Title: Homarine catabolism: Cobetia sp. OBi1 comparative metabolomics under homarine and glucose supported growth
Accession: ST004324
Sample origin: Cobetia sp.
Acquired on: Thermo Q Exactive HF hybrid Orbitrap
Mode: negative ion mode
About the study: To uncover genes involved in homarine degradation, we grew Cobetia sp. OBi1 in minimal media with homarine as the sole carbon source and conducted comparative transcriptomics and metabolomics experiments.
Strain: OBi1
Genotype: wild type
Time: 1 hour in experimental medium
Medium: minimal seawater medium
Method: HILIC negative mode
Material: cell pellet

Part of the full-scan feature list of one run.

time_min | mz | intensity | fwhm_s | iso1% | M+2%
0.13 | 118.941 | 3.1e5 | 4 | - | -
0.15 | 117.018 | 1.2e6 | 16 | 6 | -
0.15 | 61.001 | 2.8e5 | 9 | - | -
0.15 | 82.960 | 2.7e5 | 22 | - | -
0.16 | 73.028 | 6.0e5 | 27 | - | -
0.16 | 85.028 | 3.9e5 | 150 | - | -
0.16 | 98.024 | 3.5e5 | 134 | - | -
0.18 | 72.008 | 7.3e5 | 27 | - | -
0.20 | 112.998 | 1.1e6 | 24 | - | -
0.20 | 128.034 | 3.9e5 | 10 | - | -
0.23 | 201.981 | 2.9e5 | 27 | - | -
0.26 | 86.024 | 7.9e5 | 48 | - | -
0.26 | 61.001 | 3.7e5 | 26 | - | -
0.41 | 128.034 | 3.8e5 | 213 | - | -
0.48 | 112.998 | 7.8e5 | 50 | - | -
0.50 | 92.024 | 2.8e5 | 17 | - | -
0.57 | 65.013 | 5.0e5 | 4 | - | -
0.77 | 61.987 | 2.3e6 | 6 | - | -
0.82 | 82.040 | 3.5e5 | 5 | - | -
0.89 | 132.056 | 4.4e5 | 8 | - | -
0.91 | 106.040 | 5.5e6 | 7 | 6 | -
0.91 | 83.024 | 1.1e6 | 15 | 4 | -
0.91 | 76.969 | 8.1e5 | 48 | - | -
0.91 | 107.035 | 7.7e5 | 8 | - | -
0.91 | 91.029 | 5.9e5 | 5 | - | -
0.91 | 65.013 | 5.8e5 | 8 | - | -
0.91 | 92.024 | 4.5e5 | 7 | - | -
0.91 | 210.059 | 3.2e5 | 19 | - | -
0.91 | 145.051 | 3.1e5 | 6 | 9 | -
0.91 | 68.013 | 3.0e5 | 12 | - | -
0.92 | 61.987 | 3.1e6 | 18 | - | -
1.06 | 75.008 | 5.0e5 | 34 | - | -
1.07 | 96.976 | 5.0e5 | 39 | - | -
1.09 | 86.024 | 4.2e5 | 12 | - | -
1.16 | 61.987 | 2.9e6 | 13 | - | -
1.16 | 83.024 | 7.9e5 | 30 | - | -
1.18 | 91.029 | 3.2e5 | 6 | - | -
1.21 | 96.976 | 5.2e5 | 5 | - | -
1.30 | 255.233 | 1.6e6 | 446 | - | -
1.30 | 75.008 | 4.5e5 | 53 | - | -
1.31 | 283.264 | 1.0e6 | 424 | - | -
1.31 | 96.976 | 5.6e5 | 19 | - | -
1.41 | 96.959 | 6.3e5 | 13 | - | -
1.43 | 86.024 | 3.7e5 | 41 | - | -
1.52 | 199.170 | 4.6e5 | 10 | 17 | -
1.53 | 215.165 | 7.5e5 | 7 | 14 | -
1.58 | 171.138 | 2.4e6 | 7 | 10 | -
1.58 | 112.998 | 5.8e5 | 45 | - | -
1.58 | 96.959 | 4.5e5 | 5 | - | -
1.58 | 162.982 | 2.7e5 | 6 | - | -
1.60 | 61.987 | 2.7e6 | 7 | - | -
1.62 | 157.123 | 3.3e6 | 6 | 10 | -
1.65 | 83.024 | 8.8e5 | 50 | - | -
1.65 | 109.040 | 7.7e5 | 41 | - | -
1.65 | 82.040 | 4.2e5 | 18 | - | -
1.65 | 92.024 | 3.1e5 | 9 | - | -
1.69 | 143.107 | 2.2e6 | 7 | 8 | -
1.81 | 61.987 | 2.5e6 | 4 | - | -
1.81 | 129.091 | 1.2e6 | 6 | 7 | -
1.81 | 242.176 | 8.6e5 | 7 | 14 | -
1.81 | 96.976 | 6.2e5 | 14 | - | -
1.82 | 106.040 | 4.4e6 | 9 | 5 | -
1.82 | 96.959 | 5.7e5 | 16 | - | -
1.82 | 91.029 | 4.3e5 | 15 | - | -
1.82 | 132.056 | 3.9e5 | 9 | - | -
1.82 | 120.056 | 2.7e5 | 9 | - | -
1.86 | 207.012 | 3.3e5 | 7 | 12 | -
1.88 | 112.984 | 2.6e5 | 8 | - | -
1.89 | 65.013 | 4.4e5 | 4 | - | -
1.89 | 92.024 | 3.1e5 | 4 | - | -
1.93 | 96.959 | 5.1e5 | 25 | - | -
2.00 | 115.075 | 6.1e6 | 6 | 7 | 1
2.00 | 65.013 | 4.4e5 | 4 | - | -
2.05 | 138.019 | 4.0e5 | 8 | - | -
2.06 | 96.976 | 5.9e5 | 22 | - | -
2.06 | 86.024 | 2.7e5 | 103 | - | -
2.08 | 61.987 | 2.6e6 | 8 | - | -
2.15 | 135.044 | 6.8e5 | 5 | 9 | -
2.23 | 169.008 | 4.2e5 | 5 | - | -
2.25 | 237.124 | 6.7e5 | 8 | 14 | -
2.27 | 101.060 | 4.2e6 | 4 | 5 | -
2.27 | 156.996 | 2.9e6 | 4 | 6 | 4
2.27 | 91.021 | 2.1e6 | 5 | - | -
2.27 | 209.045 | 2.1e6 | 3 | - | -
2.27 | 103.039 | 3.1e5 | 4 | - | -
2.27 | 138.019 | 2.7e5 | 37 | - | -
2.27 | 312.171 | 2.6e5 | 5 | - | -
2.29 | 121.028 | 1.4e6 | 4 | - | -
2.29 | 357.062 | 4.9e5 | 4 | - | -
2.29 | 178.027 | 4.6e5 | 4 | - | -
2.34 | 337.906 | 4.5e5 | 38 | - | -
2.35 | 172.957 | 1.9e6 | 167 | - | -
2.35 | 166.054 | 1.4e6 | 503 | - | -
2.37 | 154.947 | 5.4e5 | 163 | - | -
2.39 | 116.933 | 3.3e5 | 83 | - | -
2.44 | 114.935 | 7.0e5 | 317 | - | -
2.47 | 109.040 | 5.1e5 | 22 | - | -
2.52 | 124.990 | 9.9e5 | 20 | 3 | 6
2.54 | 96.959 | 6.8e5 | 28 | - | -
2.56 | 61.987 | 2.3e6 | 6 | - | -
2.71 | 96.976 | 6.2e5 | 46 | - | -
2.71 | 93.033 | 3.4e5 | 18 | - | -
2.79 | 106.040 | 7.4e6 | 4 | 5 | 1
2.79 | 107.035 | 1.1e6 | 4 | 4 | -
2.79 | 109.040 | 8.8e5 | 6 | - | -
2.79 | 132.056 | 7.1e5 | 4 | - | -
2.79 | 91.029 | 6.5e5 | 4 | - | -
2.79 | 120.056 | 4.4e5 | 4 | - | -
2.79 | 145.051 | 3.4e5 | 4 | - | -
2.79 | 92.024 | 3.3e5 | 4 | - | -
2.79 | 130.040 | 3.2e5 | 5 | - | -
2.79 | 105.045 | 3.1e5 | 4 | - | -
2.79 | 121.051 | 3.0e5 | 4 | - | -
2.79 | 133.051 | 2.9e5 | 4 | - | -
2.79 | 131.035 | 2.6e5 | 4 | - | -
2.81 | 61.987 | 2.2e6 | 10 | - | -
2.83 | 125.035 | 1.2e6 | 35 | 7 | -
2.95 | 65.013 | 4.3e5 | 7 | - | -
3.00 | 106.040 | 4.6e6 | 7 | 5 | -
3.00 | 61.987 | 2.2e6 | 5 | - | -
3.00 | 107.035 | 7.9e5 | 6 | - | -
3.00 | 91.029 | 4.5e5 | 7 | - | -
3.00 | 82.040 | 3.5e5 | 18 | - | -
3.00 | 132.056 | 3.4e5 | 7 | - | -
3.03 | 129.060 | 6.2e6 | 20 | 6 | 1
3.08 | 61.987 | 2.1e6 | 6 | - | -
3.08 | 96.959 | 6.0e5 | 76 | - | -
3.15 | 96.976 | 6.0e5 | 13 | - | -
3.17 | 106.040 | 5.0e6 | 4 | 5 | -
3.17 | 61.987 | 2.2e6 | 4 | - | -
3.17 | 107.035 | 6.6e5 | 4 | - | -
3.17 | 132.056 | 4.5e5 | 4 | - | -
3.17 | 145.051 | 3.3e5 | 4 | - | -
3.17 | 120.056 | 2.8e5 | 4 | - | -
3.17 | 130.040 | 2.7e5 | 4 | - | -
3.27 | 61.987 | 2.2e6 | 6 | - | -
3.27 | 75.008 | 5.4e5 | 225 | - | -
3.37 | 132.056 | 4.5e5 | 4 | - | -
3.39 | 61.987 | 2.5e6 | 8 | - | -
3.46 | 61.987 | 2.3e6 | 8 | - | -
3.47 | 96.976 | 6.6e5 | 19 | - | -
3.49 | 106.040 | 8.9e6 | 4 | - | -
3.49 | 109.040 | 1.1e6 | 6 | 5 | -
3.49 | 107.035 | 1.1e6 | 4 | 4 | -
3.49 | 83.024 | 9.7e5 | 23 | - | -
3.49 | 91.029 | 8.4e5 | 4 | 6 | -
3.49 | 132.056 | 7.2e5 | 4 | 7 | -
3.49 | 82.040 | 5.8e5 | 5 | - | -
3.49 | 92.024 | 5.6e5 | 5 | - | -
3.49 | 145.051 | 5.0e5 | 5 | - | -
3.49 | 65.013 | 4.7e5 | 5 | - | -
3.49 | 120.056 | 4.5e5 | 4 | - | -
3.49 | 133.051 | 3.7e5 | 4 | - | -
3.49 | 130.040 | 3.5e5 | 4 | - | -
3.49 | 105.045 | 3.4e5 | 4 | - | -
3.49 | 121.051 | 3.3e5 | 4 | - | -
3.49 | 136.051 | 3.2e5 | 5 | - | -
3.49 | 159.067 | 2.8e5 | 4 | - | -
3.49 | 110.035 | 2.7e5 | 5 | - | -
3.52 | 186.006 | 5.5e5 | 22 | - | -
3.59 | 61.987 | 2.2e6 | 10 | - | -
3.64 | 106.040 | 5.3e6 | 6 | 6 | -
3.64 | 132.056 | 4.1e5 | 6 | - | -
3.64 | 120.056 | 3.0e5 | 6 | - | -
3.64 | 145.051 | 2.9e5 | 5 | - | -
3.64 | 76.987 | 2.7e5 | 7 | - | -
3.76 | 87.008 | 8.9e5 | 28 | - | -
3.76 | 274.094 | 7.1e5 | 42 | 12 | -
3.78 | 61.987 | 2.2e6 | 15 | - | -
3.78 | 65.013 | 4.5e5 | 4 | - | -
3.79 | 96.976 | 6.8e5 | 97 | - | -
3.84 | 111.019 | 1.4e6 | 16 | 4 | -
3.95 | 132.056 | 3.2e5 | 8 | - | -
3.98 | 189.033 | 3.7e5 | 44 | - | -
4.13 | 120.056 | 2.9e5 | 6 | - | -
4.15 | 106.040 | 5.7e6 | 6 | 6 | -
4.15 | 107.035 | 8.5e5 | 5 | - | -
4.15 | 65.013 | 6.2e5 | 4 | - | -
4.15 | 82.040 | 6.1e5 | 4 | - | -
4.15 | 91.029 | 6.1e5 | 5 | - | -
4.15 | 92.024 | 4.8e5 | 4 | - | -
4.15 | 132.056 | 4.8e5 | 5 | - | -
4.15 | 145.051 | 3.4e5 | 5 | - | -
4.24 | 83.024 | 1.2e6 | 5 | - | -
4.24 | 65.013 | 7.9e5 | 4 | - | -
4.24 | 82.040 | 6.6e5 | 4 | - | -
4.24 | 92.024 | 5.1e5 | 4 | - | -
4.24 | 111.055 | 3.4e5 | 49 | - | -
4.24 | 68.013 | 2.9e5 | 4 | - | -
4.24 | 82.029 | 2.7e5 | 4 | - | -
4.24 | 136.051 | 2.6e5 | 5 | - | -
4.29 | 103.039 | 8.1e5 | 5 | - | -
4.30 | 215.837 | 3.5e5 | 36 | - | -
4.32 | 156.012 | 1.2e7 | 33 | 7 | 4
4.32 | 93.033 | 5.4e5 | 314 | 8 | -
4.32 | 210.059 | 4.1e5 | 17 | - | -
4.32 | 205.159 | 3.7e5 | 503 | 24 | -
4.32 | 214.080 | 2.8e5 | 35 | - | -
4.34 | 126.904 | 7.2e7 | 17 | - | -
4.34 | 248.973 | 8.9e6 | 478 | - | -
4.34 | 61.995 | 8.0e6 | 473 | - | -
4.34 | 62.996 | 6.8e6 | 520 | - | -
4.34 | 188.905 | 2.4e6 | 15 | - | -
4.34 | 300.870 | 6.4e5 | 21 | - | -
4.34 | 312.871 | 4.4e5 | 13 | - | -
4.35 | 61.001 | 4.6e5 | 36 | - | -
4.39 | 316.739 | 1.0e6 | 25 | - | -
4.39 | 61.996 | 5.7e5 | 5 | - | -
4.39 | 498.836 | 4.7e5 | 11 | - | -
4.39 | 318.737 | 4.6e5 | 26 | - | -
4.39 | 443.644 | 4.3e5 | 26 | - | -
4.42 | 256.236 | 3.0e5 | 418 | - | -
4.44 | 61.987 | 7.4e6 | 17 | - | -
4.44 | 84.008 | 3.3e5 | 522 | - | -
4.54 | 394.002 | 7.0e5 | 24 | - | -
4.55 | 179.087 | 3.1e6 | 39 | - | -
4.57 | 180.094 | 4.2e5 | 37 | 15 | -
4.62 | 266.090 | 8.0e5 | 31 | - | -
4.68 | 139.031 | 1.4e6 | 32 | - | -
4.68 | 132.056 | 3.5e5 | 5 | - | -
4.70 | 135.043 | 2.6e5 | 29 | - | -
4.73 | 134.046 | 1.4e7 | 33 | 6 | -
4.73 | 329.085 | 3.2e5 | 24 | 14 | -
4.83 | 96.959 | 4.4e5 | 53 | - | -
4.87 | 65.013 | 3.2e5 | 8 | - | -
4.87 | 93.000 | 2.7e5 | 19 | - | -
4.90 | 164.071 | 1.4e6 | 27 | 10 | -
5.01 | 103.039 | 5.7e6 | 47 | - | -
5.01 | 89.023 | 4.4e5 | 28 | - | -
5.06 | 104.042 | 2.8e5 | 43 | - | -
5.09 | 122.024 | 3.2e5 | 64 | - | -
5.14 | 65.013 | 4.8e5 | 4 | - | -
5.14 | 91.029 | 4.3e5 | 4 | - | -
5.14 | 92.024 | 3.7e5 | 4 | - | -
5.14 | 132.056 | 2.9e5 | 4 | - | -
5.16 | 61.987 | 2.4e6 | 21 | - | -
5.17 | 96.959 | 6.4e5 | 53 | - | -
5.20 | 126.904 | 5.1e5 | 12 | - | -
5.34 | 160.061 | 1.3e6 | 47 | 8 | -
5.34 | 96.976 | 6.4e5 | 16 | - | -
5.34 | 89.023 | 4.5e5 | 26 | - | -
5.46 | 106.040 | 4.7e6 | 8 | 5 | -
5.46 | 83.024 | 1.0e6 | 25 | 3 | -
5.46 | 109.040 | 7.4e5 | 9 | 5 | -
5.46 | 107.035 | 6.4e5 | 11 | - | -
5.46 | 65.013 | 5.9e5 | 6 | - | -
5.46 | 91.029 | 4.9e5 | 12 | - | -
5.46 | 122.024 | 4.1e5 | 17 | - | -
5.46 | 76.987 | 3.0e5 | 5 | - | -
5.46 | 139.058 | 2.6e5 | 11 | - | -
5.48 | 110.060 | 3.2e5 | 8 | - | -
5.55 | 96.976 | 6.6e5 | 12 | - | -
5.60 | 139.058 | 3.8e5 | 22 | - | -
5.61 | 114.935 | 6.0e5 | 14 | - | -
5.63 | 61.987 | 1.9e6 | 20 | - | -
5.63 | 198.040 | 5.1e5 | 23 | 13 | -
5.63 | 177.066 | 4.6e5 | 27 | 9 | -
5.64 | 136.039 | 1.8e7 | 29 | 8 | -
5.64 | 92.049 | 1.1e6 | 30 | 7 | -
5.64 | 229.098 | 1.0e6 | 22 | 15 | -
5.64 | 110.060 | 5.2e5 | 11 | - | -
5.64 | 116.933 | 2.9e5 | 136 | - | -
5.70 | 107.035 | 5.8e5 | 5 | - | -
5.70 | 65.013 | 4.5e5 | 4 | - | -
5.70 | 92.024 | 3.9e5 | 4 | - | -
5.78 | 96.976 | 6.4e5 | 18 | - | -
5.82 | 114.935 | 6.2e5 | 5 | - | -
5.85 | 106.040 | 4.0e6 | 6 | - | -
5.85 | 65.013 | 4.5e5 | 5 | - | -
5.85 | 92.024 | 3.3e5 | 6 | - | -
5.88 | 111.019 | 2.7e6 | 31 | - | -
5.91 | 96.959 | 3.7e5 | 20 | - | -
5.93 | 243.062 | 3.0e6 | 31 | 11 | -
5.93 | 114.935 | 5.9e5 | 8 | - | -
6.00 | 114.935 | 5.3e5 | 4 | - | -
6.00 | 159.077 | 3.7e5 | 59 | - | -
6.06 | 61.987 | 1.5e6 | 4 | - | -
6.13 | 61.987 | 2.0e6 | 5 | - | -
6.13 | 306.058 | 4.9e5 | 18 | 12 | -
6.14 | 116.933 | 2.9e5 | 83 | - | -
6.16 | 96.976 | 6.5e5 | 18 | - | -
6.19 | 107.035 | 5.3e5 | 25 | - | -
6.19 | 65.013 | 3.0e5 | 17 | - | -
6.19 | 92.024 | 2.8e5 | 21 | - | -
6.19 | 132.056 | 2.7e5 | 24 | - | -
6.33 | 96.976 | 6.5e5 | 12 | - | -
6.33 | 96.959 | 3.3e5 | 25 | - | -
6.35 | 61.987 | 2.1e6 | 17 | - | -
6.43 | 337.906 | 3.3e5 | 175 | - | -
6.46 | 135.030 | 7.8e5 | 24 | 6 | -
6.67 | 126.997 | 1.2e6 | 41 | - | -
6.72 | 61.987 | 1.9e6 | 14 | - | -
6.72 | 128.034 | 1.3e6 | 50 | 7 | -
6.72 | 130.086 | 3.5e5 | 48 | - | -
6.75 | 92.024 | 3.4e5 | 10 | - | -
6.75 | 65.013 | 3.2e5 | 4 | - | -
6.76 | 96.976 | 7.9e5 | 71 | - | -
6.81 | 75.008 | 4.2e5 | 28 | - | -
6.83 | 61.987 | 2.1e6 | 9 | - | -
6.97 | 94.979 | 2.2e7 | 504 | - | -
7.02 | 116.927 | 5.3e5 | 97 | - | -
7.03 | 61.987 | 2.0e6 | 11 | - | -
7.03 | 151.062 | 3.0e5 | 26 | - | -
7.08 | 106.040 | 4.4e6 | 5 | 6 | -
7.08 | 107.035 | 8.0e5 | 4 | 2 | -
7.08 | 132.056 | 4.9e5 | 4 | - | -
7.08 | 91.029 | 4.2e5 | 7 | - | -
7.08 | 145.051 | 2.9e5 | 4 | - | -
7.08 | 120.056 | 2.7e5 | 4 | - | -
7.15 | 154.946 | 7.6e5 | 68 | - | -
7.15 | 173.957 | 2.9e5 | 59 | - | -
7.17 | 61.987 | 2.3e6 | 8 | - | -
7.17 | 232.924 | 3.5e5 | 48 | - | -
7.17 | 194.905 | 2.8e5 | 71 | - | -
7.18 | 96.959 | 4.8e5 | 48 | - | -
7.21 | 172.957 | 2.8e6 | 68 | - | -
7.26 | 95.979 | 1.2e6 | 497 | - | -
7.26 | 76.969 | 1.1e6 | 461 | - | -
7.28 | 146.045 | 3.4e5 | 16 | 8 | -
7.32 | 75.008 | 4.6e5 | 107 | - | -
7.51 | 65.013 | 2.7e5 | 4 | - | -
7.64 | 358.874 | 3.2e5 | 38 | - | -
7.64 | 61.001 | 3.1e5 | 14 | - | -
7.64 | 267.074 | 2.7e5 | 21 | - | -
7.68 | 210.059 | 3.7e5 | 16 | - | -
7.68 | 214.080 | 2.7e5 | 12 | - | -
7.69 | 106.040 | 3.4e6 | 16 | - | -
7.69 | 107.035 | 6.7e5 | 16 | - | -
7.69 | 132.056 | 3.6e5 | 15 | - | -
7.76 | 80.916 | 2.5e7 | 44 | - | -
7.76 | 78.918 | 2.0e7 | 43 | - | -
7.76 | 140.918 | 3.4e6 | 48 | - | -
7.76 | 178.843 | 4.0e5 | 34 | - | -
7.76 | 180.841 | 3.6e5 | 37 | - | -
7.76 | 145.051 | 2.8e5 | 4 | - | -
7.78 | 61.987 | 1.9e6 | 21 | - | -
7.78 | 169.849 | 3.8e5 | 56 | - | -
7.78 | 167.851 | 2.6e5 | 56 | - | -
7.82 | 142.916 | 3.5e6 | 50 | - | -
7.82 | 182.824 | 4.6e5 | 52 | - | -
7.84 | 301.683 | 6.9e5 | 51 | - | -
7.84 | 356.876 | 3.2e5 | 39 | - | -
7.85 | 61.997 | 4.0e5 | 5 | - | -
7.87 | 107.035 | 6.3e5 | 6 | - | -
7.87 | 132.056 | 3.9e5 | 6 | - | -
7.96 | 61.987 | 1.9e6 | 17 | - | -
7.96 | 305.679 | 4.5e5 | 49 | - | -
7.98 | 303.681 | 8.6e5 | 51 | - | -
7.98 | 61.001 | 4.2e5 | 53 | - | -
7.99 | 96.976 | 7.5e5 | 71 | - | -
8.01 | 254.882 | 2.0e6 | 68 | - | -
8.01 | 252.884 | 1.9e6 | 68 | - | -
8.01 | 114.935 | 2.9e5 | 26 | - | -
8.06 | 61.997 | 3.9e5 | 3 | - | -
8.20 | 109.040 | 5.5e5 | 36 | - | -
8.20 | 330.862 | 4.3e5 | 33 | 16 | 104
8.20 | 110.035 | 2.7e5 | 11 | - | -
8.21 | 135.944 | 3.5e5 | 161 | - | -
8.23 | 242.078 | 2.1e6 | 14 | 10 | 1
8.23 | 128.034 | 1.2e6 | 6 | 5 | -
8.23 | 172.957 | 6.5e5 | 25 | - | -
8.31 | 61.987 | 1.7e6 | 5 | - | -
8.35 | 260.980 | 3.2e5 | 80 | - | -
8.36 | 116.071 | 1.1e6 | 26 | 6 | -
8.38 | 153.039 | 1.1e6 | 17 | 5 | -
8.39 | 83.024 | 8.3e5 | 42 | - | -
8.43 | 150.041 | 3.6e5 | 16 | - | -
8.46 | 258.982 | 3.6e5 | 80 | - | -
8.59 | 106.040 | 2.6e6 | 32 | - | -
8.59 | 151.025 | 1.0e6 | 18 | 7 | -
8.59 | 132.056 | 3.1e5 | 20 | - | -
8.63 | 169.833 | 5.0e5 | 35 | - | -
8.63 | 167.836 | 4.1e5 | 31 | - | -
8.65 | 256.059 | 3.3e5 | 27 | 10 | -
8.66 | 130.956 | 8.7e5 | 58 | - | -
8.70 | 94.924 | 6.4e5 | 14 | - | -
8.71 | 208.934 | 3.6e6 | 51 | - | -
8.71 | 210.931 | 1.5e6 | 49 | - | -
8.71 | 209.934 | 3.7e5 | 51 | 14 | 37
8.73 | 134.894 | 1.1e6 | 90 | - | -
8.73 | 136.891 | 4.0e5 | 89 | - | -
8.75 | 286.912 | 5.3e5 | 44 | - | -
8.76 | 312.909 | 3.3e5 | 43 | - | -
8.78 | 107.035 | 4.8e5 | 32 | - | -
8.85 | 330.919 | 5.9e5 | 37 | 27 | 43
8.95 | 83.024 | 6.0e5 | 9 | - | -
9.07 | 94.924 | 7.5e5 | 22 | - | -
9.07 | 246.057 | 4.4e5 | 73 | - | -
9.08 | 74.939 | 3.4e5 | 13 | - | -
9.16 | 318.061 | 1.8e6 | 16 | 11 | 30
9.16 | 282.085 | 1.8e6 | 15 | 10 | -
9.16 | 94.924 | 7.2e5 | 8 | - | -
9.20 | 232.925 | 2.7e5 | 43 | - | -
9.26 | 83.024 | 5.9e5 | 6 | - | -
9.30 | 94.924 | 7.8e5 | 6 | - | -
9.30 | 97.972 | 5.5e5 | 67 | - | -
9.38 | 112.998 | 3.8e5 | 444 | - | -
9.39 | 83.024 | 6.6e5 | 14 | - | -
9.39 | 195.054 | 6.6e5 | 17 | 8 | 35
9.41 | 159.077 | 8.8e6 | 17 | 7 | 1
